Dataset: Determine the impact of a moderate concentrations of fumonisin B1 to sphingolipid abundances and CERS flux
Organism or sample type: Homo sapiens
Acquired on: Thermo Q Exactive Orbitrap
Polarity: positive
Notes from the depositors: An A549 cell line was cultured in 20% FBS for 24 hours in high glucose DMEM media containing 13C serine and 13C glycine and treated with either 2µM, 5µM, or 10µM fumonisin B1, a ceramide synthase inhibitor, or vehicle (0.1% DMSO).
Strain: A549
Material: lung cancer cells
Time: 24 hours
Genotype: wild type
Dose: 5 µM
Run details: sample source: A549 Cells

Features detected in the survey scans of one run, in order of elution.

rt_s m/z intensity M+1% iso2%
660 864.596 4.9e5 - -
660 923.790 3.7e5 - -
660 531.547 3.3e5 - -
660 559.494 3.1e5 - -
660 378.212 3.0e5 - -
660 996.802 2.7e5 - -
660 603.292 2.4e5 - -
661 1767.149 1.2e6 105 52
661 838.551 1.1e6 - -
661 714.280 7.7e5 - -
661 1750.122 6.4e5 99 82
661 607.566 5.2e5 - -
661 2235.430 4.4e5 - -
661 735.570 4.3e5 - -
661 1641.098 4.3e5 - -
661 832.570 3.6e5 - -
661 594.486 3.5e5 - -
661 1726.111 1.6e6 81 41
661 1617.096 8.3e5 89 -
661 492.426 6.7e5 - -
661 724.321 6.5e5 - -
661 1675.098 6.4e5 129 -
661 795.549 5.7e5 - -
661 1580.160 5.2e5 109 56
661 1591.079 5.1e5 - -
661 1579.081 5.0e5 - -
661 869.554 4.4e5 - -
661 489.415 4.1e5 - -
661 972.802 3.7e5 - -
661 2234.928 3.4e5 - -
661 672.541 3.3e5 - -
662 716.522 1.4e6 55 -
662 341.305 1.3e6 21 -
662 791.307 1.1e6 33 -
662 1791.652 5.2e5 - -
662 891.301 4.9e5 - -
662 662.512 4.3e5 - -
662 930.849 3.9e5 - -
662 865.600 3.3e5 - -
662 927.821 3.1e5 - -
662 925.521 7.9e5 73 -
662 583.324 5.2e5 - -
662 1681.121 4.8e5 - -
662 736.528 2.7e5 - -
663 836.544 1.4e6 - -
663 792.579 8.8e5 59 -
663 553.390 7.1e5 - -
663 692.334 6.5e5 - -
663 624.593 5.6e5 - -
663 447.347 5.5e5 - -
663 1696.163 4.6e5 119 -
663 690.498 4.6e5 - -
663 1642.102 3.9e5 - -
663 1580.086 3.7e5 - -
663 383.330 3.6e5 - -
663 561.561 3.0e5 - -
663 664.457 2.8e5 - -
663 334.186 2.6e5 - -
664 1699.102 1.0e6 137 100
664 689.494 5.8e5 - -
664 760.585 3.1e5 - -
664 378.212 2.9e5 - -
664 663.516 2.7e5 - -
664 708.554 1.1e6 48 -
664 654.259 6.9e5 44 -
664 858.280 6.1e5 - -
664 1607.104 6.1e5 - -
664 922.787 4.9e5 - -
664 503.431 4.0e5 - -
664 619.560 3.8e5 - -
664 1582.099 3.8e5 - -
664 651.409 3.4e5 - -
664 861.536 2.6e5 - -
664 636.496 2.6e5 - -
664 724.528 2.0e5 - -
665 1630.102 8.3e5 100 51
665 876.290 6.2e5 - -
665 790.313 4.1e5 - -
665 1723.095 4.0e5 167 -
665 1627.090 3.9e5 - -
665 1760.180 3.6e5 162 -
665 772.301 3.1e5 - -
665 789.576 2.6e5 - -
665 736.492 2.5e5 - -
665 517.447 3.5e5 - -
665 1743.155 3.2e5 - -
665 1546.090 2.5e5 - -
666 615.535 1.6e6 43 -
666 790.551 1.5e6 - -
666 1606.099 7.6e5 - -
666 1671.142 6.4e5 65 52
666 1603.091 5.6e5 77 59
666 776.521 5.4e5 - -
666 834.526 4.8e5 79 -
666 1647.144 3.3e5 74 -
666 1581.091 3.1e5 - -
666 802.368 3.0e5 - -
666 760.201 2.7e5 - -
666 1765.137 2.5e5 113 -
666 814.274 2.3e5 - -
666 1480.892 2.0e5 104 -
666 758.306 1.9e5 - -
666 772.549 1.8e5 - -
666 437.435 1.8e5 - -
666 892.591 1.1e6 49 -
666 712.491 7.9e5 - -
666 875.565 5.3e5 62 -
666 764.293 4.5e5 - -
666 728.296 4.3e5 - -
666 851.565 3.9e5 - -
666 810.526 3.6e5 76 -
666 844.584 2.6e5 - -
666 751.568 2.4e5 - -
666 768.494 2.4e5 - -
666 761.201 2.2e5 - -
666 672.541 2.0e5 - -
666 739.547 1.9e5 - -
666 1438.879 1.9e5 - -
667 837.534 2.0e6 43 -
667 878.578 1.1e6 - -
667 868.591 5.8e5 52 -
667 736.586 3.2e5 - -
667 786.564 2.7e5 - -
667 563.540 1.9e5 - -
667 1571.106 1.8e5 - -
667 715.575 1.3e6 40 16
667 826.559 7.5e5 58 -
667 547.472 3.4e5 - -
667 686.510 2.7e5 - -
667 827.539 2.5e5 - -
667 1644.122 2.2e5 - -
668 742.538 1.4e6 49 -
668 688.491 9.6e5 - -
668 760.265 4.4e5 - -
668 856.575 4.1e5 - -
668 713.495 4.0e5 - -
668 1667.114 3.4e5 127 -
668 931.852 2.4e5 - -
668 532.466 2.3e5 - -
668 620.465 2.3e5 - -
668 876.802 2.2e5 85 -
668 1592.091 2.1e5 105 -
668 724.321 1.4e6 41 -
668 935.562 1.3e6 58 -
668 801.536 9.0e5 - -
668 750.564 4.5e5 - -
668 1729.128 4.4e5 44 -
668 741.348 4.3e5 - -
668 1670.139 3.6e5 - -
668 807.303 3.5e5 - -
668 904.824 3.5e5 - -
668 1690.111 3.2e5 - -
668 1694.140 2.9e5 106 -
668 897.547 2.4e5 - -
668 830.553 2.1e5 - -
668 938.611 2.0e5 - -
669 758.286 8.3e5 - -
669 813.575 5.4e5 - -
669 952.833 4.9e5 75 -
669 923.291 3.9e5 - -
669 355.284 3.4e5 - -
669 1570.102 2.6e5 - -
669 798.526 2.5e5 - -
669 726.543 1.8e5 - -
669 793.559 1.8e6 26 -
669 923.638 1.8e6 63 18
669 803.557 1.0e6 - -
669 516.426 7.4e5 32 -
669 788.297 5.5e5 - -
669 826.536 5.4e5 - -
669 547.403 4.5e5 - -
669 897.774 3.8e5 - -
669 1666.111 3.4e5 - -
669 798.279 3.0e5 - -
669 1643.113 2.5e5 - -
670 874.275 8.6e5 44 -
670 891.302 6.9e5 42 -
670 569.384 4.1e5 - -
670 821.565 3.4e5 - -
670 1594.102 3.1e5 86 -
670 593.542 3.1e5 - -
670 863.550 2.7e5 - -
670 976.833 2.4e5 - -
670 1656.120 2.3e5 - -
670 796.550 2.3e5 - -
670 678.543 2.3e5 - -
670 1453.101 2.2e5 - -
670 1572.115 2.2e5 - -
670 1487.881 2.0e5 - -
670 399.250 1.6e5 - -
670 914.612 1.2e6 67 30
670 1482.926 3.7e5 68 -
670 757.330 3.0e5 - -
670 773.354 2.4e5 - -
670 872.771 2.3e5 - -
671 762.507 1.1e6 54 -
671 838.560 7.2e5 - -
671 853.573 4.1e5 - -
671 618.554 3.9e5 - -
671 589.556 2.9e5 - -
671 901.581 2.9e5 - -
671 722.563 1.8e6 - -
671 768.579 1.7e6 49 -
671 902.817 1.5e6 - -
671 790.564 1.3e6 - -
671 691.575 7.7e5 51 70
671 595.560 7.2e5 - -
671 1669.133 3.9e5 - -
671 1549.139 3.7e5 - -
671 1504.124 2.9e5 - -
671 1675.185 2.9e5 - -
671 812.572 2.7e5 - -
671 895.611 2.6e5 - -
671 750.544 2.5e5 - -
671 829.598 2.4e5 - -
671 1442.105 2.0e5 - -
672 1465.898 4.3e5 - -
672 1486.877 2.0e5 - -
672 764.293 1.1e6 30 -
672 764.514 4.9e5 - -
672 689.532 3.4e5 - -
672 694.585 2.8e5 - -
673 760.341 1.6e6 17 -
673 878.569 1.3e6 51 -
673 734.570 7.7e5 51 -
673 1503.117 3.7e5 - -
673 1592.147 1.8e6 - -
673 778.536 1.7e6 - -
673 617.550 9.1e5 - -
673 1471.150 8.7e5 112 71
673 1210.814 8.0e5 - -
673 970.542 5.4e5 - -
673 666.484 5.3e5 - -
674 1426.137 1.4e6 69 61
674 540.504 1.3e6 53 -
674 1421.107 1.3e6 107 78
674 636.496 1.2e6 40 -
674 910.630 6.0e5 - -
674 818.595 4.7e5 - -
674 687.572 4.1e5 - -
674 833.597 3.9e5 - -
674 1590.134 3.7e5 117 -
674 601.519 1.9e5 - -
675 835.622 1.7e6 63 17
675 714.506 1.0e6 - -
675 1616.144 5.6e5 61 -
675 1520.136 5.0e5 - -
675 1430.135 4.4e5 - -
675 760.301 3.8e5 - -
675 1593.152 1.7e6 78 -
675 1433.105 1.5e6 68 64
675 1459.122 1.4e6 84 72
675 741.528 1.1e6 - -
675 913.581 9.2e5 - -
675 1211.817 9.0e5 - -
675 688.529 8.6e5 - -
675 1384.091 5.5e5 101 -
675 1614.130 3.9e5 - -
675 1518.124 3.4e5 - -
676 579.535 1.6e6 - -
676 776.580 1.1e6 51 -
676 685.565 8.6e5 - -
676 805.573 6.6e5 - -
676 932.616 5.5e5 - -
676 1447.120 4.3e5 119 -
676 716.512 3.6e5 - -
676 712.527 3.0e5 - -
676 1511.141 2.8e5 - -
676 334.186 2.7e5 - -
676 918.607 9.9e5 - -
676 810.576 4.5e5 - -
676 1482.120 3.0e5 - -
676 399.250 2.4e5 - -
677 1424.070 1.2e6 - -
677 641.550 1.0e6 54 -
677 695.630 6.1e5 - -
677 820.578 4.6e5 - -
677 520.509 4.0e5 - -
677 1443.081 2.8e5 - -
677 646.479 2.6e5 - -
677 1486.133 1.0e6 - -
677 700.573 9.2e5 57 59
677 764.543 7.9e5 - -
677 1510.087 6.3e5 94 -
677 682.562 6.2e5 - -
677 1498.087 5.2e5 - -
677 790.312 4.9e5 - -
677 762.543 4.6e5 - -
677 725.323 4.1e5 - -
677 684.569 3.1e5 - -
677 764.592 2.9e5 - -
678 1462.085 1.7e6 99 -
678 1560.101 1.3e6 79 -
678 1619.109 8.4e5 55 -
678 1536.102 7.8e5 108 -
678 580.538 7.0e5 - -
678 1474.086 6.2e5 74 -
678 838.559 5.5e5 - -
678 669.446 3.8e5 - -
678 829.570 3.7e5 - -
678 894.606 3.6e5 - -
678 1450.086 1.5e6 74 -
678 744.495 1.4e6 50 -
678 1425.074 6.3e5 - -
678 1568.149 5.8e5 119 96
678 1594.097 5.6e5 - -
678 750.543 4.7e5 - -
678 1669.130 4.3e5 106 81
678 429.373 3.2e5 - -
678 1434.053 3.2e5 - -
678 799.559 2.4e5 - -
679 598.491 4.9e5 - -
679 1617.093 3.9e5 117 -
679 790.537 2.6e5 - -
679 998.290 8.8e5 100 82
679 1771.181 8.7e5 108 -
679 1416.081 6.7e5 - -
679 1645.128 5.5e5 107 -
679 1795.181 5.5e5 111 -
679 1444.039 5.2e5 - -
679 657.235 4.9e5 - -
679 1446.046 4.6e5 - -
679 679.566 3.2e5 - -
680 764.293 1.0e6 - -
680 640.587 7.7e5 59 -
680 747.563 6.3e5 - -
680 569.300 5.4e5 - -
680 1707.148 5.0e5 - -
680 1496.137 5.0e5 58 -
680 341.305 4.8e5 - -
680 876.290 4.4e5 - -
680 677.531 3.9e5 - -
680 1456.889 1.2e6 76 70
680 597.488 1.0e6 - -
680 802.368 8.4e5 - -
680 739.546 6.9e5 - -
680 1704.128 5.1e5 - -
680 1633.128 4.1e5 108 -
681 1573.119 9.6e5 63 -
681 1679.132 8.9e5 143 -
681 1497.095 8.9e5 - -
681 1655.132 6.8e5 110 107
681 681.577 6.4e5 53 -
681 664.491 5.2e5 50 70
681 676.528 4.7e5 - -
681 836.593 2.8e5 - -
681 523.472 5.4e5 - -
681 321.173 3.8e5 - -
681 927.821 3.1e5 - -
682 738.543 1.2e6 - -
682 1610.128 9.5e5 62 -
682 721.459 7.0e5 - -
682 1532.073 5.8e5 - -
682 1706.142 5.1e5 - -
682 738.336 4.0e5 - -
682 1708.157 1.3e6 86 51
682 760.628 8.2e5 - -
682 531.463 7.4e5 - -
682 1580.112 7.3e5 109 108
682 736.584 6.7e5 57 -
682 779.539 6.1e5 - -
682 1622.130 5.9e5 77 -
682 702.507 5.3e5 - -
682 1606.109 4.3e5 - -
682 864.801 4.0e5 - -
682 368.388 3.8e5 - -
682 551.503 3.7e5 - -
682 355.294 2.6e5 - -
683 577.519 1.7e6 - -
683 503.107 1.3e6 - -
683 952.832 7.3e5 75 -
683 1607.117 6.9e5 150 -
683 788.524 4.6e5 - -
683 664.457 3.2e5 - -
683 678.543 1.9e6 53 -
683 773.353 1.3e6 - -
683 737.639 1.2e6 - -
683 1483.909 1.1e6 55 49
683 1599.131 8.4e5 - -
683 926.818 6.0e5 - -
683 489.415 4.9e5 - -
683 519.514 4.5e5 - -
683 872.771 4.0e5 - -
684 896.771 2.0e6 85 25
684 724.321 1.7e6 - -
684 542.541 1.6e6 - -
684 937.577 1.1e6 - -
684 1275.095 1.0e6 100 -
684 835.589 8.9e5 - -
684 922.786 6.0e5 - -
684 752.558 4.5e5 - -
684 1541.126 2.0e6 - -
684 714.542 1.6e6 53 -
684 874.274 1.1e6 - -
684 702.543 1.0e6 - -
684 1563.120 9.9e5 - -
684 1550.118 9.9e5 - -
684 1547.100 8.1e5 - -
684 788.559 6.4e5 - -
684 741.346 5.3e5 - -
